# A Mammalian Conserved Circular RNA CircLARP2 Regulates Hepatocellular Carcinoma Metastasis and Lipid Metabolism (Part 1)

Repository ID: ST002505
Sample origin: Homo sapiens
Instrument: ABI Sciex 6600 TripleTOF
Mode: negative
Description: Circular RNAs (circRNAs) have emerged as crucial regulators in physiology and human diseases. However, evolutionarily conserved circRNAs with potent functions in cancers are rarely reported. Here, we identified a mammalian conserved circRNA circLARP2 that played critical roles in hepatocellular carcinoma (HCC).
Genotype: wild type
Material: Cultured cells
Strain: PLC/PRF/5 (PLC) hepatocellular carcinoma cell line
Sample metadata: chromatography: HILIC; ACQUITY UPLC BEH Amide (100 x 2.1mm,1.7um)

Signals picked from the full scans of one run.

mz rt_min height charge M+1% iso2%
766.5033 8.29 1.7e5 - - -
1768.0813 8.30 1.2e6 1 115 50
1013.4961 8.30 1.0e6 1 53 24
1054.6568 8.30 1.0e6 1 50 21
1681.0585 8.30 3.9e5 1 113 60
1790.0611 8.30 2.8e5 1 71 73
967.4969 8.30 2.7e5 1 86 -
645.4521 8.30 2.0e5 - - -
983.4624 8.30 1.7e5 - - -
1462.0146 8.30 1.0e5 - - -
1019.5123 8.32 1.1e6 1 49 21
231.9320 8.32 1.1e6 - - -
1035.4833 8.32 2.0e5 - - -
661.5314 8.34 4.6e5 1 37 -
883.0474 8.34 3.6e5 - - -
941.4926 8.34 2.9e5 - - -
1719.0660 8.34 2.1e5 - - -
1008.6523 8.34 1.9e5 1 71 -
1646.0428 8.34 1.7e5 - - -
789.5402 8.34 1.6e5 - - -
876.5705 8.34 1.5e5 - - -
233.1547 8.34 1.3e5 - - -
736.5172 8.36 1.2e6 1 47 -
828.4822 8.36 7.0e5 1 39 -
1081.4830 8.36 3.9e5 - - -
810.5125 8.36 2.9e5 1 51 -
896.4702 8.36 1.8e5 - - -
1664.0886 8.36 1.8e5 - - -
1555.0820 8.36 1.8e5 1 97 -
1490.0280 8.36 1.7e5 1 99 -
638.4783 8.36 1.6e5 - - -
1241.7416 8.36 1.5e5 - - -
752.5484 8.36 1.3e5 - - -
818.5583 8.36 1.2e5 - - -
670.5287 8.37 5.1e5 1 57 -
706.5053 8.37 3.6e5 - - -
806.5374 8.37 3.2e5 - - -
1086.6840 8.37 3.1e5 1 72 -
1087.4994 8.37 2.7e5 1 75 -
1287.7473 8.37 2.6e5 1 96 -
977.5421 8.37 1.6e5 - - -
969.5015 8.37 1.5e5 - - -
1165.7270 8.37 1.5e5 1 63 -
822.4543 8.39 2.0e5 1 57 -
790.5421 8.39 1.5e5 - - -
804.4827 8.39 1.4e5 - - -
889.5160 8.39 1.2e5 - - -
910.5069 8.41 9.1e5 1 45 17
904.4895 8.41 4.4e5 1 49 -
892.5353 8.41 3.6e5 1 79 -
972.4774 8.41 2.8e5 - - -
800.4724 8.41 1.7e5 - - -
1040.4656 8.41 1.3e5 - - -
787.4766 8.41 1.2e5 - - -
719.4896 8.42 9.8e5 1 45 13
780.4824 8.42 3.5e5 - - -
978.4948 8.42 3.2e5 1 44 -
764.5020 8.42 2.8e5 - - -
248.9611 8.42 2.4e5 - - -
1506.0711 8.42 1.7e5 - - -
826.4918 8.42 1.6e5 1 60 -
848.4700 8.42 1.6e5 - - -
1573.0592 8.42 1.4e5 - - -
671.4679 8.42 1.2e5 - - -
898.4873 8.42 1.2e5 - - -
1589.0653 8.42 1.0e5 1 143 -
852.5664 8.44 8.2e5 1 43 13
242.9440 8.44 5.2e5 - - -
310.9319 8.44 2.6e5 - - -
680.4686 8.44 2.0e5 - - -
830.4968 8.44 2.0e5 1 61 -
316.9487 8.44 1.8e5 - - -
378.9194 8.44 1.4e5 - - -
920.5542 8.44 1.4e5 - - -
996.5137 8.44 1.2e5 - - -
1046.4825 8.44 1.2e5 - - -
813.4474 8.44 1.0e5 - - -
875.5675 8.46 4.9e5 - - -
230.9561 8.46 2.2e5 - - -
728.4516 8.46 1.9e5 - - -
664.4224 8.46 1.7e5 - - -
973.4822 8.46 1.6e5 - - -
1387.7985 8.48 1.4e5 - - -
694.4329 8.48 1.4e5 - - -
818.5163 8.48 1.3e5 1 54 -
929.5346 8.48 1.2e5 - - -
989.4956 8.48 1.1e5 - - -
895.5367 8.50 7.2e5 1 53 -
1463.0860 8.50 4.4e5 1 88 34
867.5425 8.50 3.6e5 - - -
937.5186 8.50 3.4e5 1 56 -
1531.0753 8.50 2.4e5 1 79 44
913.5103 8.50 2.1e5 1 53 -
796.5166 8.50 1.9e5 - - -
904.5359 8.50 1.8e5 1 47 -
1548.0816 8.50 1.7e5 1 120 -
813.4922 8.50 1.5e5 - - -
878.4758 8.50 1.3e5 - - -
1422.1106 8.51 6.5e5 1 96 49
863.5106 8.51 6.1e5 1 50 -
723.5260 8.51 4.8e5 1 63 30
931.4997 8.51 4.1e5 1 39 -
1558.0864 8.51 2.5e5 1 51 34
999.4884 8.51 2.3e5 - - -
769.5046 8.51 2.1e5 - - -
707.5085 8.51 1.6e5 - - -
674.4813 8.51 1.5e5 - - -
856.5126 8.51 1.5e5 - - -
1599.0615 8.51 1.4e5 1 61 -
1522.0692 8.51 1.2e5 - - -
1433.8017 8.51 1.0e5 1 119 -
869.5307 8.53 1.1e6 1 48 -
790.5052 8.53 9.0e5 1 77 -
710.4796 8.53 7.4e5 1 42 14
1490.1013 8.53 5.2e5 1 70 39
1489.1040 8.53 3.4e5 - - -
1557.0898 8.53 1.7e5 - - -
1573.0871 8.53 1.3e5 - - -
705.5585 8.53 1.3e5 - - -
793.5140 8.53 1.2e5 - - -
921.5537 8.53 1.2e5 - - -
868.5358 8.55 1.2e6 - - -
696.5444 8.55 5.8e5 1 50 -
765.5788 8.55 5.2e5 1 40 -
936.5231 8.55 3.2e5 - - -
930.5043 8.55 1.8e5 - - -
778.5640 8.55 1.7e5 1 34 -
833.5581 8.55 1.5e5 - - -
1080.6865 8.55 1.2e5 - - -
1426.0733 8.55 1.1e5 - - -
740.5265 8.57 1.2e6 1 46 -
821.5343 8.57 4.2e5 - - -
706.5064 8.57 3.8e5 - - -
878.5805 8.57 2.1e5 1 53 -
892.6034 8.58 9.2e5 1 54 19
900.5798 8.58 2.8e5 1 54 -
1125.6943 8.58 2.4e5 1 55 -
872.4927 8.58 1.9e5 1 63 -
781.4859 8.58 1.4e5 - - -
960.5872 8.58 1.4e5 - - -
1614.0767 8.58 1.0e5 - - -
676.4947 8.60 1.1e6 1 44 8
804.5058 8.60 6.6e5 1 39 -
846.5969 8.60 4.7e5 1 46 -
797.5369 8.60 3.8e5 - - -
939.5246 8.60 3.5e5 - - -
808.5537 8.60 3.5e5 1 40 -
1079.6892 8.60 1.6e5 - - -
1466.0335 8.60 1.4e5 1 69 -
1513.1010 8.60 9.7e4 - - -
1339.7391 8.62 1.0e6 1 65 33
754.4670 8.62 7.5e5 1 43 13
854.4983 8.62 2.8e5 1 57 -
734.4926 8.62 1.6e5 - - -
1022.4936 8.62 1.6e5 - - -
1293.7338 8.62 1.4e5 - - -
492.3679 8.62 1.4e5 - - -
816.4380 8.62 1.3e5 - - -
1580.0958 8.62 1.2e5 1 136 -
823.4578 8.62 1.1e5 - - -
765.5327 8.64 8.7e5 - - -
960.5234 8.64 4.7e5 1 50 24
954.5042 8.64 2.6e5 1 55 -
1261.7234 8.64 2.3e5 - - -
1516.0565 8.64 1.5e5 1 95 -
930.5513 8.64 1.4e5 - - -
1554.0795 8.64 1.3e5 - - -
791.5935 8.64 1.3e5 - - -
924.6303 8.65 3.9e5 1 41 -
814.5190 8.65 2.1e5 - - -
878.6249 8.65 1.5e5 - - -
1263.7238 8.65 1.4e5 - - -
1407.7250 8.65 1.3e5 1 83 -
820.5169 8.67 1.0e6 - - -
1038.6614 8.67 7.2e5 1 60 -
995.5116 8.67 3.5e5 1 49 -
1152.6549 8.67 3.4e5 1 58 -
687.5470 8.67 1.5e5 - - -
1639.0844 8.67 1.5e5 - - -
1028.5128 8.67 1.3e5 - - -
1063.4998 8.67 1.2e5 - - -
927.5252 8.69 9.5e5 1 57 18
747.5682 8.69 5.7e5 - - -
804.4803 8.69 5.4e5 1 55 -
746.5462 8.69 2.3e5 - - -
989.4955 8.69 1.9e5 - - -
806.5581 8.69 1.8e5 - - -
700.5420 8.69 1.6e5 - - -
780.5792 8.69 1.2e5 - - -
1294.7365 8.69 1.1e5 - - -
1057.4843 8.69 1.1e5 - - -
972.4791 8.69 9.8e4 - - -
778.5072 8.69 9.5e4 - - -
854.5956 8.71 2.1e5 1 52 -
835.5729 8.71 1.4e5 - - -
1542.0759 8.71 1.3e5 1 83 -
889.5123 8.71 1.2e5 - - -
759.5685 8.72 8.7e5 1 47 19
918.5508 8.72 6.3e5 1 54 27
732.5217 8.72 5.3e5 1 25 -
699.5471 8.72 1.6e5 - - -
1577.0668 8.72 1.2e5 1 109 -
552.5015 8.72 1.1e5 - - -
1648.0744 8.72 9.5e4 - - -
664.4220 8.74 3.8e5 1 33 -
598.5074 8.74 2.8e5 1 38 -
694.4323 8.74 2.5e5 1 25 -
648.4999 8.74 2.4e5 1 42 -
793.5240 8.74 2.2e5 - - -
782.5372 8.74 2.2e5 1 57 -
1569.1034 8.74 1.7e5 1 71 -
986.5384 8.74 1.7e5 1 54 -
1548.0470 8.74 1.1e5 1 142 -
796.5530 8.74 1.0e5 - - -
634.4111 8.74 9.5e4 - - -
718.4844 8.76 1.2e6 1 56 25
771.5208 8.76 5.4e5 - - -
898.5066 8.76 4.9e5 1 25 -
892.4893 8.76 3.1e5 1 41 -
721.5061 8.76 3.1e5 - - -
752.5015 8.76 2.7e5 1 39 46
935.5697 8.76 2.4e5 1 64 -
960.4758 8.76 1.6e5 - - -
1492.0608 8.76 1.6e5 1 86 -
786.4714 8.76 1.4e5 - - -
876.5099 8.76 1.4e5 - - -
876.5783 8.78 4.7e5 1 53 -
1481.0778 8.78 3.5e5 1 44 -
792.5184 8.78 2.6e5 - - -
846.5323 8.78 2.4e5 - - -
1480.0623 8.78 2.3e5 - - -
540.4652 8.78 1.8e5 - - -
1007.5117 8.78 1.8e5 - - -
1518.0747 8.78 1.6e5 1 111 90
966.4948 8.78 1.4e5 1 41 -
977.5413 8.78 1.3e5 - - -
1589.0706 8.78 1.3e5 1 110 -
762.1497 8.78 1.1e5 - - -
753.5358 8.78 1.1e5 1 77 -
831.5538 8.79 5.7e5 1 73 -
1021.5283 8.79 2.3e5 1 41 -
1603.0825 8.79 1.5e5 1 85 -
1001.4945 8.79 1.4e5 - - -
1297.7686 8.79 1.3e5 1 82 -
846.4933 8.79 9.7e4 - - -
939.5246 8.81 8.2e5 1 47 19
915.5257 8.81 2.9e5 1 43 -
819.5415 8.81 2.4e5 - - -
823.5460 8.81 1.6e5 - - -
1015.5111 8.81 1.3e5 - - -
953.5408 8.83 7.1e5 1 55 16
843.5428 8.83 4.8e5 1 60 -
748.4920 8.83 3.7e5 1 54 -
888.5628 8.83 3.7e5 - - -
756.5210 8.83 2.1e5 1 46 -
880.5351 8.83 1.4e5 - - -
1008.5161 8.83 1.2e5 - - -
1177.6860 8.86 5.0e5 1 62 -
965.5411 8.86 2.7e5 - - -
818.5368 8.86 1.6e5 - - -
1245.6727 8.86 1.4e5 - - -
779.5216 8.86 1.3e5 - - -
780.5207 8.86 1.2e5 - - -
1615.0816 8.86 1.2e5 - - -
860.6404 8.86 9.5e4 - - -
894.5508 8.88 4.4e5 1 50 14
780.4829 8.88 4.2e5 1 71 -
924.5241 8.88 3.1e5 1 50 -
815.5090 8.88 2.1e5 - - -
674.5145 8.88 2.1e5 - - -
1450.8080 8.88 2.0e5 1 78 -
570.4757 8.88 1.8e5 - - -
766.5048 8.88 1.6e5 - - -
1544.0916 8.88 1.2e5 - - -
1016.5156 8.88 1.1e5 - - -
1506.0746 8.88 1.0e5 - - -
744.4999 8.90 1.1e6 - - -
524.4699 8.90 2.8e5 - - -
1099.6696 8.90 1.5e5 1 76 -
778.5191 8.90 1.5e5 - - -
937.5422 8.90 1.3e5 - - -
491.3612 8.90 1.3e5 - - -
766.5410 8.92 5.5e5 1 56 -
706.4840 8.92 4.6e5 1 47 -
990.6023 8.92 3.6e5 1 47 -
900.5753 8.92 1.8e5 - - -
1481.0470 8.92 1.1e5 - - -
1152.6299 8.93 3.9e5 1 67 35
918.5055 8.93 2.2e5 - - -
311.0206 8.93 1.7e5 - - -
768.4821 8.93 1.6e5 - - -
1786.1978 8.93 1.6e5 1 80 -
1195.7342 8.93 1.0e5 - - -
1204.6482 8.95 7.2e5 1 61 26
1085.6624 8.95 4.6e5 1 71 -
1090.6538 8.95 4.0e5 1 69 -
1198.6302 8.95 3.6e5 1 63 -
256.9558 8.95 3.1e5 - - -
784.5529 8.95 2.4e5 - - -
866.4535 8.95 2.3e5 - - -
1126.6311 8.95 2.2e5 1 79 57
1220.6140 8.95 1.7e5 1 95 -
1158.6417 8.95 1.6e5 - - -
1798.2086 8.95 1.4e5 - - -
1171.6819 8.95 1.2e5 1 98 -
1267.6193 8.95 1.2e5 - - -
804.4829 8.97 1.0e6 1 43 -
821.6055 8.97 4.9e5 1 56 -
1760.1697 8.97 3.3e5 1 93 47
618.4527 8.97 2.3e5 1 50 -
915.6026 8.97 2.2e5 1 59 -
858.5706 8.97 2.2e5 - - -
872.4695 8.97 2.1e5 - - -
1272.6336 8.97 1.7e5 - - -
719.4494 8.97 1.7e5 1 45 -
909.5108 8.97 1.3e5 - - -
906.5515 8.97 1.2e5 - - -
1772.2336 8.97 1.2e5 - - -
1179.7413 8.99 1.1e6 1 56 31
733.5055 8.99 3.4e5 - - -
1191.7755 8.99 2.1e5 1 85 -
796.5165 8.99 1.8e5 - - -
566.4810 8.99 1.8e5 - - -
456.4077 8.99 1.2e5 - - -
772.5165 9.00 8.9e5 - - -
820.5527 9.00 7.8e5 1 43 22
810.5306 9.00 6.2e5 1 51 -
720.5224 9.00 5.1e5 1 27 -
758.5372 9.00 4.8e5 1 38 -
1545.0952 9.00 1.2e5 - - -
903.4933 9.00 9.4e4 - - -
684.5443 9.02 8.2e5 1 39 -
842.5251 9.02 7.7e5 1 39 11
735.5696 9.02 7.1e5 - - -
841.5253 9.02 5.5e5 - - -
491.3432 9.02 4.0e5 1 32 -
864.5798 9.02 4.0e5 1 40 -
798.5362 9.02 3.1e5 - - -
675.5473 9.02 1.6e5 - - -
804.5782 9.02 1.4e5 - - -
936.5234 9.02 1.1e5 - - -
822.5293 9.04 3.5e5 1 43 -
680.4895 9.04 3.3e5 1 59 -
716.5716 9.04 2.5e5 1 48 -
995.5122 9.04 1.9e5 - - -
761.5567 9.04 1.7e5 - - -
902.5942 9.04 1.2e5 - - -
904.4929 9.04 9.3e4 - - -
927.5252 9.05 1.1e6 1 52 14
977.5415 9.05 8.0e5 1 56 22
830.4969 9.05 6.9e5 1 51 22
986.5386 9.05 5.3e5 1 47 -
550.4859 9.05 4.3e5 1 46 -
596.4917 9.05 3.5e5 1 54 -
1045.5283 9.05 1.8e5 - - -
760.4960 9.05 1.4e5 - - -
989.4953 9.05 1.4e5 - - -
1580.1016 9.07 4.1e5 1 61 -
1665.1019 9.07 4.1e5 1 91 59
1568.0740 9.07 3.4e5 1 79 -
840.5348 9.07 3.2e5 - - -
1594.1107 9.07 2.8e5 1 90 -
1273.7679 9.07 2.1e5 - - -
1606.1085 9.07 1.8e5 - - -
780.5783 9.07 1.8e5 - - -
964.5436 9.07 1.6e5 - - -
1039.5120 9.07 1.5e5 - - -
1048.5108 9.07 1.4e5 - - -
980.5208 9.09 4.8e5 1 46 -
1715.1183 9.09 3.8e5 1 82 -
851.0211 9.09 3.2e5 - - -
1691.1152 9.09 2.3e5 - - -
746.5360 9.09 1.2e5 - - -
794.5596 9.11 4.5e5 - - -
1465.0809 9.11 4.4e5 1 77 -
846.5674 9.11 2.3e5 - - -
1632.1226 9.11 1.5e5 - - -
1621.1209 9.12 6.5e5 1 84 -
1612.1229 9.12 4.2e5 1 83 78
1562.1055 9.12 3.0e5 1 109 69
1512.1265 9.14 5.7e5 1 51 -
674.5145 9.14 5.1e5 1 60 -
878.5336 9.14 3.9e5 - - -
1476.1052 9.14 3.5e5 1 86 -
1588.1205 9.16 8.6e5 1 109 57
1503.1244 9.16 4.3e5 1 79 -
674.4791 9.17 1.1e6 1 39 -
688.4949 9.17 1.1e6 1 46 -
724.4947 9.17 9.5e5 - - -
694.4851 9.17 7.7e5 1 44 -
765.5220 9.17 3.1e5 - - -
747.9250 9.19 9.2e5 - - -
877.5287 9.19 7.9e5 - - -
644.4685 9.19 7.1e5 1 42 -
772.5890 9.19 4.9e5 - - -
687.2157 9.19 3.6e5 - - -
747.9658 9.20 6.0e5 - - -
1530.1537 9.20 5.5e5 - - -
764.5591 9.20 4.4e5 - - -
737.5393 9.22 9.9e5 1 53 -
